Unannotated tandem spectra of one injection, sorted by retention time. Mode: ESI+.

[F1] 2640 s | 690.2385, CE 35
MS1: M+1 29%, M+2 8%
252.2352 ... 8
270.1486 ... 71
271.1995 ... 11
288.2299 ... 37
384.3365 ... 15
402.3284 ... 12
420.2628 ... 100
540.2666 ... 27
558.2950 ... 65
672.3441 ... 8

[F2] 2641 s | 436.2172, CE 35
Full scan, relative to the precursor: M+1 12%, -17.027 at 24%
135.1163 ... 34
231.0637 ... 27
248.8881 ... 88
347.0947 ... 52
365.1628 ... 30
383.2576 ... 85
390.9188 ... 19
401.1567 ... 100
417.2697 ... 32
418.4261 ... 75

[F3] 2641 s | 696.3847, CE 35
240.1349 ... 7
341.0966 ... 13
526.6120 ... 7
591.2248 ... 9
593.5759 ... 8
645.1505 ... 13
650.2048 ... 75
658.9346 ... 100
659.5589 ... 33
679.3867 ... 21

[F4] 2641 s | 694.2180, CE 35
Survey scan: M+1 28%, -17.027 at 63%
247.0866 ... 24
289.0895 ... 25
339.0021 ... 27
356.9445 ... 22
392.9633 ... 18
443.0869 ... 50
461.0534 ... 100
462.0891 ... 18
479.0399 ... 58
676.3365 ... 26

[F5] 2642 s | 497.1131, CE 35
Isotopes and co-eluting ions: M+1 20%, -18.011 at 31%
329.4034 ... 2
411.1406 ... 4
442.8217 ... 3
451.4417 ... 4
452.6635 ... 4
453.2969 ... 22
460.2834 ... 34
461.3154 ... 19
478.3244 ... 100
479.3762 ... 58

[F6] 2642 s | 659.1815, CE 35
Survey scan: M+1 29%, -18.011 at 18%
297.2365 ... 14
482.4935 ... 14
509.1052 ... 12
510.2089 ... 17
565.4175 ... 12
615.5168 ... 18
622.5489 ... 40
630.4146 ... 16
640.5457 ... 100
641.6826 ... 45

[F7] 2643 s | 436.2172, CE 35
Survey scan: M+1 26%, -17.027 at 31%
134.9870 ... 40
231.0199 ... 23
248.9469 ... 81
261.1754 ... 15
347.1091 ... 59
365.2791 ... 35
383.2540 ... 64
401.2964 ... 100
417.2878 ... 52
418.4341 ... 67

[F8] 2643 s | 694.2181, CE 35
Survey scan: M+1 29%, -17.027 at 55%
230.9264 ... 23
247.0694 ... 40
289.1218 ... 38
393.0916 ... 23
425.0129 ... 31
443.0142 ... 58
461.1106 ... 100
462.1274 ... 21
479.1487 ... 62
676.3343 ... 56

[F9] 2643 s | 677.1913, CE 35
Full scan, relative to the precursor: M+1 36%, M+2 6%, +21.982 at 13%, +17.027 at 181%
372.4216 ... 52
511.3039 ... 49
514.2653 ... 50
522.3381 ... 98
548.4716 ... 45
628.1126 ... 50
633.6622 ... 67
642.3842 ... 44
645.2581 ... 89
659.4975 ... 100

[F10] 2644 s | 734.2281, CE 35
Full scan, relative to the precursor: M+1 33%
271.1395 ... 3
420.2399 ... 5
519.1971 ... 3
558.2390 ... 2
565.1180 ... 2
602.2531 ... 2
651.2186 ... 59
690.2969 ... 100
716.3950 ... 4

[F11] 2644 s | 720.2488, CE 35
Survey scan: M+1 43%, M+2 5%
270.1643 ... 61
288.2324 ... 50
301.1843 ... 29
384.2917 ... 10
402.1466 ... 12
409.2283 ... 5
420.3227 ... 100
570.2807 ... 21
588.2950 ... 93
702.4149 ... 5

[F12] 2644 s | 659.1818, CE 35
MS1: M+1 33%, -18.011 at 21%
312.7986 ... 22
479.1113 ... 22
488.5029 ... 29
615.2759 ... 68
622.5947 ... 77
626.1345 ... 42
627.4792 ... 29
628.4958 ... 32
640.3748 ... 97
641.4616 ... 100

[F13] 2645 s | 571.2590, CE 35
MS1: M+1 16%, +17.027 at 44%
225.9609 ... 11
233.0494 ... 15
395.1968 ... 11
409.1205 ... 71
460.8790 ... 13
525.0798 ... 15
535.2885 ... 26
552.2111 ... 39
553.2692 ... 100
555.5392 ... 18

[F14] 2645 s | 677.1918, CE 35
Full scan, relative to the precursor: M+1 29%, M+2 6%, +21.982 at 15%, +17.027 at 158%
514.2700 ... 54
516.1767 ... 77
554.3558 ... 68
591.2508 ... 65
646.1736 ... 43
649.2371 ... 46
651.8802 ... 100
659.6375 ... 81
660.4396 ... 93
668.9210 ... 80

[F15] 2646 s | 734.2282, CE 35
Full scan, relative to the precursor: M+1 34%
271.1587 ... 3
420.2314 ... 5
519.1634 ... 3
558.2833 ... 2
602.2346 ... 3
651.1835 ... 57
690.3206 ... 100
716.3244 ... 5

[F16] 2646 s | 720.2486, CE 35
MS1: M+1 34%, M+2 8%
270.1294 ... 38
288.1301 ... 47
301.2078 ... 20
384.2162 ... 8
402.2578 ... 6
420.3293 ... 100
487.1733 ... 5
570.3654 ... 16
588.3372 ... 95
702.3932 ... 5

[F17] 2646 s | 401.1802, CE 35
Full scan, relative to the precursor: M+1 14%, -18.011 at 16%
188.9905 ... 2
225.1149 ... 8
243.1664 ... 5
261.1935 ... 4
289.0883 ... 3
301.0411 ... 4
319.0084 ... 2
347.1290 ... 3
365.0545 ... 7
383.1293 ... 100

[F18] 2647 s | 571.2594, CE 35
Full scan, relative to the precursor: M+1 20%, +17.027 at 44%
395.2916 ... 14
408.6678 ... 16
409.2740 ... 52
450.3468 ... 15
517.8104 ... 12
527.3287 ... 28
535.2365 ... 38
549.4365 ... 14
552.4381 ... 22
553.2963 ... 100

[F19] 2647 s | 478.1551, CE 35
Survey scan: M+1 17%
181.0839 ... 8
213.0223 ... 35
301.2392 ... 9
331.1731 ... 100
349.1223 ... 23
403.1850 ... 10
424.9875 ... 6
433.3584 ... 8
459.3430 ... 6
460.3039 ... 10

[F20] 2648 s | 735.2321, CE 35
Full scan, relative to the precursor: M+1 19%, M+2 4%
271.1528 ... 2
420.2026 ... 8
519.2493 ... 3
602.1984 ... 3
651.1995 ... 57
652.2612 ... 23
690.3303 ... 100
691.3598 ... 44
716.2667 ... 6
717.2170 ... 3

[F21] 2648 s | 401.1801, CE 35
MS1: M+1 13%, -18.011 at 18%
188.9947 ... 2
196.9744 ... 3
225.1086 ... 6
243.1571 ... 7
261.1655 ... 5
289.0336 ... 3
301.1011 ... 3
347.1830 ... 4
365.2325 ... 8
383.1477 ... 100

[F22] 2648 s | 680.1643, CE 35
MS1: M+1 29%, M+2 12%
211.7930 ... 5
230.9419 ... 10
273.0865 ... 4
316.0840 ... 7
334.0183 ... 10
359.0223 ... 3
395.2241 ... 100
498.1905 ... 12
516.0624 ... 21
661.4860 ... 7

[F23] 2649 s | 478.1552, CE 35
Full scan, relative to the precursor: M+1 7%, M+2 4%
180.9803 ... 5
213.0622 ... 44
301.1681 ... 13
331.1436 ... 100
349.2547 ... 20
403.2840 ... 7
433.3307 ... 13
434.3113 ... 4
459.3932 ... 6
460.3297 ... 11

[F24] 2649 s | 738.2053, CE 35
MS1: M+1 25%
271.1289 ... 16
291.0716 ... 17
392.0405 ... 17
453.1615 ... 90
556.2054 ... 90
561.4844 ... 16
574.2083 ... 100
693.2599 ... 41
719.2797 ... 23
720.4185 ... 19

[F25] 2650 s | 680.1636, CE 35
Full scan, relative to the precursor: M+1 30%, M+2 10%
212.0062 ... 5
230.9505 ... 8
273.1649 ... 4
316.1877 ... 4
334.1530 ... 5
377.0466 ... 3
395.1305 ... 100
498.1308 ... 13
516.1619 ... 19
661.2642 ... 4

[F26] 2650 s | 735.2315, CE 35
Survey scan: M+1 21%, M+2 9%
271.1099 ... 3
420.2465 ... 6
464.3048 ... 2
602.1491 ... 2
651.1896 ... 57
652.2537 ... 26
690.2990 ... 100
691.3087 ... 52
716.3010 ... 5
717.3400 ... 4

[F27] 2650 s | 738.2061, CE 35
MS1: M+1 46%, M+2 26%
212.1027 ... 12
270.8736 ... 15
291.1560 ... 18
392.1357 ... 14
453.0745 ... 100
556.2135 ... 77
574.1348 ... 94
654.1846 ... 17
693.3658 ... 31
719.3746 ... 18

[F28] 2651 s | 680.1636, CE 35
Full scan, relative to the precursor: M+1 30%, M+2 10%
231.1081 ... 9
255.1126 ... 3
316.1309 ... 5
333.9244 ... 6
395.1323 ... 100
396.1768 ... 33
498.2261 ... 15
499.2188 ... 5
516.1039 ... 28
517.1446 ... 8

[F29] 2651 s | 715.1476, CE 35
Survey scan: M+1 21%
423.3304 ... 4
467.2345 ... 9
585.3671 ... 3
627.2556 ... 49
629.3278 ... 24
671.2446 ... 100
696.2191 ... 3
697.3956 ... 6

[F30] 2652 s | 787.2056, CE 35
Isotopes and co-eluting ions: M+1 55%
287.1018 ... 100
338.8504 ... 45
449.1993 ... 31
625.0943 ... 11
742.1474 ... 10
751.5059 ... 17
754.5529 ... 11
768.4182 ... 43
769.4721 ... 23
770.9456 ... 13

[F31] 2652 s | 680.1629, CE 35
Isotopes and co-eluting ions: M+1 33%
211.9688 ... 4
231.1193 ... 9
316.2139 ... 4
334.1602 ... 5
395.1044 ... 100
396.2236 ... 26
498.1989 ... 13
499.2048 ... 6
516.0688 ... 23
517.2076 ... 5

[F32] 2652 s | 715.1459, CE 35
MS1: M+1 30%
423.2119 ... 4
467.2528 ... 10
585.4423 ... 2
627.3263 ... 39
629.3480 ... 20
671.2399 ... 100
696.3575 ... 6
697.3925 ... 5

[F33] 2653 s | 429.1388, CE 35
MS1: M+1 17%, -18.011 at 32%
184.0126 ... 27
205.0233 ... 33
308.1804 ... 36
354.8897 ... 66
385.2231 ... 39
393.1941 ... 57
410.2182 ... 41
411.2628 ... 100
419.3196 ... 42
420.2841 ... 38

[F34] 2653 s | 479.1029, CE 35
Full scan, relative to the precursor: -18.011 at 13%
212.9876 ... 62
303.2297 ... 10
317.1390 ... 29
331.1936 ... 100
332.2663 ... 16
349.1165 ... 27
433.3583 ... 11
443.1185 ... 9
460.3610 ... 18
461.1618 ... 40

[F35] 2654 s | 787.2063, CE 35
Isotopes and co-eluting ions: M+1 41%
287.1799 ... 100
329.1667 ... 14
339.2825 ... 34
449.0729 ... 46
478.8812 ... 14
716.1935 ... 10
746.1307 ... 14
754.3585 ... 14
768.6129 ... 23
769.3638 ... 11

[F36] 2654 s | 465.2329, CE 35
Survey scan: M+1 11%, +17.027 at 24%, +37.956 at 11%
303.0921 ... 100
447.2119 ... 3

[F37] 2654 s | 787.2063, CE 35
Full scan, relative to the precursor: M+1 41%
287.1628 ... 100
288.1100 ... 22
329.1233 ... 14
340.1297 ... 18
449.1905 ... 40
450.0784 ... 28
611.5157 ... 14
745.2375 ... 18
769.7974 ... 21
770.5826 ... 18

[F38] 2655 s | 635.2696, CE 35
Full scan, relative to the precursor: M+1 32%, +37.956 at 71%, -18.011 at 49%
468.2817 ... 13
545.3342 ... 10
572.8331 ... 10
573.4421 ... 26
589.1078 ... 18
590.6960 ... 22
591.3686 ... 100
599.3887 ... 13
616.4323 ... 28
617.3805 ... 84

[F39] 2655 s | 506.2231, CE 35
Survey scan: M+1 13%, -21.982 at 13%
359.1653 ... 11
373.2118 ... 19
377.3165 ... 100
440.0615 ... 14
460.2323 ... 16
470.3156 ... 12
474.2770 ... 14
484.5008 ... 17
487.6896 ... 30
488.3857 ... 39

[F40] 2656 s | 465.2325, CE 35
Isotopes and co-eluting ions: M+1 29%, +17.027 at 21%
249.0417 ... 2
303.0642 ... 100
332.8856 ... 2
446.3813 ... 4
447.3175 ... 4

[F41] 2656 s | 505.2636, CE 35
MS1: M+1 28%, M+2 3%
257.0266 ... 24
325.1320 ... 24
343.0969 ... 45
358.2152 ... 20
373.3406 ... 82
376.0799 ... 22
440.8987 ... 22
461.4428 ... 27
484.7540 ... 25
487.3424 ... 100

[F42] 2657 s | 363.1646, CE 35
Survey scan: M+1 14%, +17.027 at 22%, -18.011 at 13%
126.9880 ... 10
258.2863 ... 14
272.3146 ... 100
275.1731 ... 10
301.2307 ... 12
317.2353 ... 17
327.1883 ... 16
334.1915 ... 17
335.2339 ... 15
345.2941 ... 82

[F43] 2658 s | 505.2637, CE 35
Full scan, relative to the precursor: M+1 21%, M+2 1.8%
263.1520 ... 29
283.3201 ... 21
329.0569 ... 20
342.9819 ... 23
373.3016 ... 100
460.8925 ... 19
469.3443 ... 37
477.1969 ... 27
487.3456 ... 81
495.9465 ... 26

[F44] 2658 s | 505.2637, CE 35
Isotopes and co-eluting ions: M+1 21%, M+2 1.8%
212.9342 ... 7
274.1701 ... 4
359.1549 ... 6
377.1693 ... 100
407.6558 ... 5
439.8444 ... 7
445.9448 ... 5
461.3234 ... 5
488.2801 ... 20
496.7614 ... 8

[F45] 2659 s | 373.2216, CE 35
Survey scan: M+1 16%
135.1437 ... 16
175.0662 ... 10
193.0412 ... 41
211.1782 ... 100
313.0955 ... 15
332.0702 ... 9
341.2084 ... 10
354.4093 ... 6
355.2673 ... 28
364.0809 ... 17

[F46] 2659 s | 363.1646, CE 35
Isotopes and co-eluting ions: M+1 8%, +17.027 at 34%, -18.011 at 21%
200.0929 ... 21
257.2414 ... 22
272.1709 ... 100
273.0381 ... 49
303.0110 ... 20
317.2350 ... 39
318.1736 ... 22
327.2501 ... 22
344.4143 ... 81
345.1768 ... 88

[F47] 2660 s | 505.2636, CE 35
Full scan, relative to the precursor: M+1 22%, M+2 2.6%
344.2448 ... 8
373.3519 ... 9
374.1967 ... 12
377.1357 ... 100
387.8543 ... 6
471.0357 ... 11
478.3154 ... 8
487.4878 ... 7
488.2932 ... 25
489.1913 ... 7

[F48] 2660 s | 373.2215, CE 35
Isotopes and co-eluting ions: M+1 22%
119.0929 ... 11
135.1112 ... 13
175.0671 ... 20
193.0968 ... 36
211.1398 ... 100
313.1422 ... 4
340.9727 ... 3
354.2245 ... 5
355.2409 ... 20
356.2821 ... 5

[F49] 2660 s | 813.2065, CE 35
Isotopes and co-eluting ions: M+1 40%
271.1203 ... 66
403.2508 ... 7
519.1503 ... 100
645.2447 ... 9
651.2219 ... 72
663.2845 ... 16
681.3791 ... 7
780.2747 ... 6
794.4799 ... 9
795.2049 ... 24

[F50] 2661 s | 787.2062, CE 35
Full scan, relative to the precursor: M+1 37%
287.2191 ... 100
288.2045 ... 59
289.0828 ... 36
449.2557 ... 39
450.2728 ... 68
451.2943 ... 37
627.1766 ... 52
669.1364 ... 52
771.4158 ... 58
773.2357 ... 47

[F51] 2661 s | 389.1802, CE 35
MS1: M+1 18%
191.0761 ... 3
209.0932 ... 9
227.0525 ... 5
345.2049 ... 10
353.2273 ... 8
371.1792 ... 100

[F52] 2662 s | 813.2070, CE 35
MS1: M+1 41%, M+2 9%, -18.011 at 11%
271.0816 ... 69
403.1407 ... 5
433.1365 ... 8
475.2499 ... 4
519.1354 ... 100
645.2836 ... 6
651.2598 ... 99
663.2680 ... 7
794.5961 ... 7
795.3750 ... 10

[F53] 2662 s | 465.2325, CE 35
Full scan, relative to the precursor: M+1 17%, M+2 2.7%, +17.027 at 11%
259.2263 ... 34
268.1195 ... 6
285.3239 ... 10
303.0349 ... 40
304.1808 ... 100
393.0895 ... 6
400.4788 ... 16
448.1169 ... 65
449.3292 ... 14
457.0566 ... 12

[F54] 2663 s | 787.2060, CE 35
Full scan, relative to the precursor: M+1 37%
287.1588 ... 100
288.1391 ... 41
329.1878 ... 72
339.0453 ... 62
340.1512 ... 48
449.7952 ... 34
625.8721 ... 40
627.2514 ... 60
662.1248 ... 27
770.6102 ... 90

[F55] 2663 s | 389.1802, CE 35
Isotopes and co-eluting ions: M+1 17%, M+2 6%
191.1167 ... 4
209.0444 ... 10
227.1281 ... 5
345.2415 ... 18
353.2268 ... 8
371.1436 ... 100

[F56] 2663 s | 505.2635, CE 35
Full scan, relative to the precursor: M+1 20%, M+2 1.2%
272.0841 ... 12
342.2420 ... 12
345.2245 ... 23
375.2563 ... 22
442.5381 ... 10
463.3571 ... 13
479.3922 ... 20
488.5869 ... 10
489.2782 ... 100
490.4177 ... 10

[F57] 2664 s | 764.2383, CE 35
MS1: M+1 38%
420.2162 ... 4
549.0885 ... 3
681.1730 ... 62
720.3586 ... 100
732.4434 ... 5
745.6043 ... 4
746.5192 ... 5

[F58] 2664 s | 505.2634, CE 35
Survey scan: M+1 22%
345.1531 ... 10
375.2488 ... 12
377.1311 ... 16
378.4355 ... 11
441.1150 ... 9
463.4066 ... 24
470.3260 ... 30
471.6546 ... 11
489.1474 ... 100
489.7522 ... 10

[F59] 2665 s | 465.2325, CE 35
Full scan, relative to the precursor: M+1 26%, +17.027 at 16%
259.2961 ... 26
303.0851 ... 49
304.0765 ... 63
313.2340 ... 11
400.4332 ... 12
420.2627 ... 10
443.4356 ... 10
447.4981 ... 23
448.3232 ... 100
449.5199 ... 17

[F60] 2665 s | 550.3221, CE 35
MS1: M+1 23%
211.1643 ... 41
302.1986 ... 12
372.9568 ... 100
388.2552 ... 26
462.3440 ... 13
504.4238 ... 54
505.2044 ... 43
506.2763 ... 17
532.4113 ... 94
541.3572 ... 16

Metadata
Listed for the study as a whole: Petroselinum crispum, blank sample
MS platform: LTQ-FT (Thermo Fisher Scientific)
Run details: organism: Petroselinum crispum; treatment: cultivation shelf grown; tissue: shoot; cultivar: Paramount
Data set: LC-MS analysis of parsley
